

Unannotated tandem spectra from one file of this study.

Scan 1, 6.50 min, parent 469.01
55.59   2; 71.84   2; 73.44   2; 79.96   86; 81.95   3; 93.03   62; 95.43   2; 113.82   2; 126.49   3; 126.99   20; 128.99   13; 145.46   2; 155.99   14; 157.00   100; 158.99   5; 171.98   3; 187.98   13; 188.28   2; 215.74   18; 281.97   4; 296.99   48; 310.98   4

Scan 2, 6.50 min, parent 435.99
66.72   14; 67.66   17; 79.96   100; 84.11   15; 111.63   17; 118.40   17; 135.74   15; 221.19   24; 420.96   36

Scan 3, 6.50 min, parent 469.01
79.96   41; 93.03   15; 94.04   2; 111.35   2; 112.98   4; 116.56   2; 126.99   2; 155.99   9; 156.96   2; 157.00   100; 158.99   7; 187.98   11; 189.50   2; 215.47   5; 215.49   8; 215.52   2; 220.98   2; 296.99   23; 310.98   9; 312.98   7; 453.98   2; 469.01   30

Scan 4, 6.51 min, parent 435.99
52.05   11; 60.28   10; 63.95   10; 64.21   10; 97.45   12; 105.49   11; 115.57   11; 129.85   13; 215.70   18; 215.73   62; 420.97   100; 435.99   70

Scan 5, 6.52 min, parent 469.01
57.32   2; 58.62   2; 79.96   100; 81.95   4; 90.30   2; 93.03   59; 126.99   13; 128.99   14; 133.48   2; 146.96   2; 157.00   20; 215.74   19; 239.02   3; 281.97   27; 296.99   5; 304.29   3

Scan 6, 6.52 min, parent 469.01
79.96   40; 83.70   2; 93.03   16; 102.72   2; 112.98   4; 126.99   3; 155.99   9; 157.00   100; 158.99   4; 171.98   3; 187.98   13; 215.48   15; 223.35   2; 242.97   2; 293.64   2; 294.99   2; 296.99   22; 310.98   6; 312.97   4; 327.45   2; 453.98   2; 469.01   36

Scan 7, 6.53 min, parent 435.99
52.54   20; 61.11   21; 70.13   18; 71.04   18; 79.96   100; 221.19   27; 236.45   21; 340.00   30; 420.97   80

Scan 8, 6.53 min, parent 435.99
57.20   8; 63.47   7; 69.42   7; 84.68   7; 215.72   57; 215.74   17; 220.61   8; 257.96   8; 276.88   9; 400.01   10; 420.97   100; 435.99   37

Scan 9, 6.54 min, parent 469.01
65.15   2; 69.96   2; 78.36   2; 79.96   43; 84.17   2; 89.10   2; 93.03   17; 94.66   2; 112.98   7; 119.37   2; 126.99   3; 148.87   2; 155.99   13; 157.00   100; 158.99   4; 187.98   11; 215.48   15; 215.50   3; 296.99   23; 310.98   8; 312.97   4; 469.01   34

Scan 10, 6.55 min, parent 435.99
76.88   10; 79.96   100; 80.96   11; 85.08   11; 117.15   12; 150.22   12; 162.00   11; 316.10   13

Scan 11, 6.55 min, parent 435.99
69.60   18; 79.96   95; 80.56   20; 165.47   17; 167.20   17; 258.87   21; 420.96   100; 424.32   19

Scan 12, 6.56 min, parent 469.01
79.96   37; 93.03   20; 123.75   3; 126.99   4; 155.99   11; 157.00   100; 158.99   5; 171.98   3; 183.79   2; 187.98   16; 204.44   2; 215.48   16; 296.99   34; 300.35   2; 302.63   2; 304.28   4; 310.98   4; 312.97   7; 469.01   37

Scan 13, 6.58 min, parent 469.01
56.15   2; 65.84   2; 79.96   38; 93.03   17; 107.06   2; 112.98   4; 126.99   2; 128.99   2; 155.99   10; 157.00   100; 158.99   2; 187.98   15; 215.48   16; 278.20   2; 296.99   24; 304.29   2; 310.98   5; 312.98   8; 453.99   3; 469.01   32

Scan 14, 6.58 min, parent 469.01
50.37   2; 56.96   2; 78.23   2; 79.96   78; 81.95   3; 88.21   2; 93.03   58; 108.82   2; 126.99   18; 128.99   16; 155.99   10; 157.00   100; 159.53   2; 187.98   15; 215.76   14; 281.96   3; 294.99   3; 296.99   44; 304.30   2; 310.98   3; 312.98   4

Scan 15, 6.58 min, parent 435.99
63.13   22; 79.96   100; 102.79   18; 115.41   18; 125.58   20; 134.28   24; 146.71   23; 221.18   23; 231.59   20; 420.97   93

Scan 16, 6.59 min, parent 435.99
52.14   12; 60.63   12; 177.17   14; 215.71   31; 215.74   30; 420.97   100; 435.99   48

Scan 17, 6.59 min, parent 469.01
57.60   2; 78.64   2; 79.96   39; 93.03   15; 103.81   2; 112.98   3; 126.99   3; 128.99   3; 155.99   9; 156.96   2; 157.00   100; 175.40   2; 187.98   12; 206.14   2; 215.49   13; 296.99   26; 298.79   2; 310.98   4; 312.98   3; 453.99   3; 469.01   32

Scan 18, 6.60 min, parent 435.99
50.70   14; 61.63   13; 77.45   14; 79.96   100; 119.47   14; 221.19   19; 340.00   23

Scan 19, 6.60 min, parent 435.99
59.91   15; 73.30   12; 73.79   11; 79.96   11; 168.25   12; 183.66   12; 215.72   100; 354.93   11; 420.96   99; 435.99   61

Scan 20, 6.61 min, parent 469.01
63.21   3; 79.96   77; 93.03   58; 98.18   3; 112.98   4; 117.40   3; 126.99   16; 128.99   16; 132.52   3; 155.99   11; 157.00   100; 158.99   5; 171.98   3; 187.98   18; 189.97   4; 211.23   3; 215.74   16; 296.99   46; 310.98   4; 312.98   4

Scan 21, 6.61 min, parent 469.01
53.52   2; 79.96   42; 84.52   2; 93.03   22; 112.98   4; 121.89   2; 128.99   3; 130.45   2; 138.63   2; 155.99   10; 157.00   100; 158.99   8; 171.98   3; 187.98   15; 215.48   17; 242.18   2; 296.99   24; 302.05   2; 310.98   8; 312.98   4; 412.65   2; 469.01   39

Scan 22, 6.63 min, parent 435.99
57.10   18; 57.26   16; 60.96   18; 79.96   100; 113.24   20; 129.08   19; 188.54   20; 211.32   19; 228.99   18; 414.81   21

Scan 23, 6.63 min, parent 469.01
58.26   3; 66.80   3; 79.96   80; 82.44   3; 90.21   3; 93.03   56; 104.15   4; 112.01   3; 126.99   13; 128.99   17; 142.95   3; 155.99   7; 157.00   100; 158.99   4; 163.32   3; 168.99   3; 187.98   13; 210.22   3; 215.74   18; 296.99   45; 310.98   5; 312.98   5

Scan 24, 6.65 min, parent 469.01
53.54   3; 60.78   2; 66.46   2; 79.96   41; 81.95   3; 84.02   3; 92.34   3; 93.03   17; 112.98   3; 133.89   3; 155.99   10; 157.00   100; 187.98   12; 189.97   3; 215.47   12; 215.49   7; 264.85   3; 274.17   2; 296.99   25; 310.98   6; 312.98   4; 469.01   30

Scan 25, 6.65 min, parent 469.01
79.96   100; 81.95   6; 93.03   65; 119.20   3; 126.99   18; 128.99   19; 157.00   17; 165.24   4; 215.74   25; 218.41   4; 281.97   25; 284.03   4; 296.99   5

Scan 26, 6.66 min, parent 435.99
190.78   13; 215.71   78; 215.74   28; 223.37   15; 344.03   13; 420.96   100; 435.99   15

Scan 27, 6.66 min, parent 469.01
59.93   3; 72.65   3; 79.96   74; 93.03   55; 112.98   3; 126.99   18; 128.99   6; 130.85   3; 146.11   4; 155.99   5; 157.00   100; 158.99   5; 187.98   15; 201.74   3; 215.75   24; 263.63   3; 281.97   4; 294.99   4; 296.99   46; 304.29   5; 312.98   4; 313.25   3

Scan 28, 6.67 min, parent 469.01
54.66   3; 56.13   3; 68.63   2; 79.96   40; 81.95   3; 85.14   3; 93.03   16; 128.99   3; 155.99   6; 157.00   100; 158.99   5; 187.98   6; 215.47   16; 296.99   19; 310.98   4; 312.98   5; 354.59   3; 377.70   3; 453.98   5; 469.01   25

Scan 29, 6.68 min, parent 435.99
60.16   12; 61.67   14; 64.19   13; 89.13   14; 97.97   13; 145.21   16; 235.50   14; 309.02   16; 420.97   100; 435.99   33

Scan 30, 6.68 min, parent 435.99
68.89   17; 79.96   100; 114.02   15; 126.90   13; 142.15   14; 221.18   21; 279.41   20; 304.75   22; 427.67   16

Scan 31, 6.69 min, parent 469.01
60.34   3; 79.96   45; 93.03   14; 93.16   3; 99.89   3; 112.98   4; 120.11   3; 126.99   3; 155.99   6; 157.00   100; 187.98   18; 215.46   4; 215.48   24; 296.99   19; 310.98   5; 312.97   5; 423.63   3; 453.98   3; 469.01   38

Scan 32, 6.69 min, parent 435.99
65.54   20; 79.96   78; 81.92   20; 86.88   21; 88.60   21; 99.54   21; 127.95   25; 166.95   22; 221.18   31; 420.96   100

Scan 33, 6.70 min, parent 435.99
90.98   14; 105.90   16; 187.76   16; 215.72   100; 304.28   17; 420.96   83; 435.99   62

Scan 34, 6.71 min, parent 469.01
79.96   100; 89.34   3; 90.59   4; 93.03   57; 126.99   22; 128.99   16; 139.49   3; 153.26   3; 157.00   14; 215.73   14; 216.69   3; 281.97   26; 296.99   4; 304.30   4; 352.34   4; 403.88   3

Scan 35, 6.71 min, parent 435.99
66.39   17; 70.49   16; 79.96   100; 80.06   18; 82.98   15; 134.34   18; 143.22   18; 221.20   24

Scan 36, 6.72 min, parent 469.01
50.98   4; 79.96   76; 81.95   5; 93.03   66; 95.76   4; 105.28   5; 126.99   19; 128.99   18; 148.03   4; 155.99   5; 157.00   100; 158.99   5; 159.21   4; 162.39   4; 164.42   4; 187.98   24; 221.16   4; 221.19   7; 281.96   5; 296.99   58; 310.98   5; 435.75   5

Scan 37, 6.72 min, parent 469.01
69.50   3; 69.99   4; 76.32   4; 79.96   42; 93.03   19; 126.99   5; 155.99   5; 157.00   100; 158.99   5; 187.98   17; 215.48   32; 235.73   4; 273.16   4; 296.99   31; 304.29   4; 312.98   5; 346.35   4; 469.01   27

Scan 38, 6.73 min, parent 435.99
63.68   17; 79.82   20; 116.92   20; 187.94   21; 190.57   20; 202.32   19; 215.71   85; 254.34   19; 259.86   18; 304.28   23; 420.97   100; 435.99   47

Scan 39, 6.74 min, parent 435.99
54.09   16; 66.65   19; 79.96   100; 82.93   19; 118.81   22; 180.97   19; 185.25   19; 221.19   24; 353.53   21

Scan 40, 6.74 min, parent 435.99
79.96   100; 87.21   22; 95.13   19; 133.14   21; 159.95   21; 221.18   43; 420.97   81

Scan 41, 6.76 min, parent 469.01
55.66   4; 62.46   5; 68.51   5; 79.96   37; 93.03   9; 94.38   5; 95.24   5; 101.02   4; 132.11   4; 154.46   5; 155.99   10; 157.00   100; 187.98   8; 221.18   6; 259.17   5; 296.99   26; 307.35   5; 312.98   7; 409.85   4; 469.01   30

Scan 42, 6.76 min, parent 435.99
50.98   45; 53.36   48; 63.32   48; 64.54   49; 79.96   100; 81.28   63; 104.15   47; 114.61   53; 221.17   65; 221.19   61

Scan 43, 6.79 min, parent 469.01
79.96   100; 86.50   6; 93.03   53; 94.04   5; 126.99   8; 156.99   10; 181.06   5; 221.19   7; 281.97   13

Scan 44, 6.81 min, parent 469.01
52.78   8; 79.96   100; 81.95   10; 93.03   56; 102.28   9; 126.99   16; 150.93   8; 156.99   12; 221.18   12; 225.84   9; 281.97   15; 299.06   8

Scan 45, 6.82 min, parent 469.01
50.28   10; 69.49   9; 69.86   10; 79.96   91; 84.87   11; 93.03   84; 118.95   15; 126.99   15; 156.99   100; 292.17   12; 296.99   49; 413.01   11

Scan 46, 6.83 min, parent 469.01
53.13   12; 71.67   11; 74.78   11; 79.96   100; 93.03   71; 95.30   13; 189.88   13; 221.18   23; 281.97   18; 364.50   13

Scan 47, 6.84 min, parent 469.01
63.61   8; 79.96   20; 87.05   8; 93.03   10; 93.78   8; 101.13   8; 110.20   8; 156.99   100; 215.49   57; 233.79   8; 304.27   11; 304.31   9; 469.01   19

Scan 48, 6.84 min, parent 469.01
73.41   16; 74.14   15; 79.96   61; 93.03   63; 95.15   14; 96.10   14; 96.77   17; 114.08   18; 114.56   16; 157.00   100; 296.99   68; 301.81   17

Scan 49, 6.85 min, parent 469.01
52.50   10; 67.51   12; 75.27   11; 79.96   21; 107.04   12; 110.99   10; 142.87   12; 156.99   83; 215.48   100; 296.99   14; 307.58   12; 469.01   14

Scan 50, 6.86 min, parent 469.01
66.87   14; 79.96   78; 90.75   15; 93.03   24; 124.38   15; 157.00   100; 172.87   17; 185.64   17; 206.16   15; 221.18   22; 296.99   21; 326.63   17; 348.02   16

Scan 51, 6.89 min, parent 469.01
52.95   42; 57.79   47; 79.96   100; 81.80   43; 89.07   49; 89.67   49; 93.03   92; 107.94   43; 150.66   49; 156.99   85; 178.07   53; 220.85   47; 296.99   49

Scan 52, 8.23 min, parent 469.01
56.01   13; 79.96   100; 93.03   58; 99.92   19; 205.91   16; 297.55   12; 335.44   15

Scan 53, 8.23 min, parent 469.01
51.59   17; 58.81   15; 64.43   17; 74.04   16; 79.96   79; 81.08   16; 93.03   64; 119.66   15; 157.00   100; 296.99   27
